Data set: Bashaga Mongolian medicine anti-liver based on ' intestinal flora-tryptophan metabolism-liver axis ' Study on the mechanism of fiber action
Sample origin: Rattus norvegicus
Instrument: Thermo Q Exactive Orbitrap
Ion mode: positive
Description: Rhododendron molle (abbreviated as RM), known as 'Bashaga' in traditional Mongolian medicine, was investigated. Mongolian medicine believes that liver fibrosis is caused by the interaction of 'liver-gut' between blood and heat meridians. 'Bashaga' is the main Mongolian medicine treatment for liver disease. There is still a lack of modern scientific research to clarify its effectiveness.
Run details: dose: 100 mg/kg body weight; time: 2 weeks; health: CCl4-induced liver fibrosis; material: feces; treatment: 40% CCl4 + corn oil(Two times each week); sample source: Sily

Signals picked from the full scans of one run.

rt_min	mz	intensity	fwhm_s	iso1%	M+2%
9.37	199.2057	8.0e5	6	-	-
9.37	481.2926	7.3e5	11	-	-
9.37	165.1639	6.9e5	11	-	-
9.37	115.0757	6.4e5	6	-	-
9.37	107.0859	6.2e5	13	-	-
9.37	327.2504	6.1e5	9	-	-
9.37	137.1325	6.1e5	11	-	-
9.37	111.0808	6.0e5	9	-	-
9.37	394.2710	5.9e5	13	-	-
9.37	498.1450	5.8e5	17	-	-
9.37	471.3450	5.0e5	21	-	-
9.37	415.3027	5.0e5	9	-	-
9.37	151.1481	4.9e5	13	-	-
9.37	515.3716	4.4e5	26	-	-
9.37	491.3732	4.1e5	43	-	-
9.37	291.2317	2.9e5	19	-	-
9.37	437.2461	2.4e5	9	-	-
9.37	463.3550	2.1e5	19	-	-
9.40	414.3576	2.0e6	9	-	-
9.40	349.2947	8.0e5	9	-	-
9.40	473.3621	6.4e5	13	-	-
9.40	349.2734	6.4e5	15	-	-
9.40	366.3222	5.6e5	9	-	-
9.40	492.3772	3.9e5	19	-	-
9.44	217.1950	2.1e6	11	20	-
9.44	443.3520	1.9e6	11	32	-
9.44	203.1430	1.9e6	9	-	-
9.44	201.1637	1.5e6	11	-	-
9.44	531.3653	1.4e6	15	28	-
9.44	207.1743	1.3e6	11	-	-
9.44	556.4048	1.1e6	9	26	-
9.44	247.2057	1.1e6	9	-	-
9.44	457.3293	1.1e6	11	-	-
9.44	365.3201	1.0e6	9	-	-
9.44	147.1168	9.9e5	11	-	-
9.44	205.1587	9.6e5	13	-	-
9.44	405.2992	9.1e5	13	-	-
9.44	173.1326	9.0e5	11	-	-
9.44	457.2926	8.2e5	6	-	-
9.44	363.3042	8.1e5	6	-	-
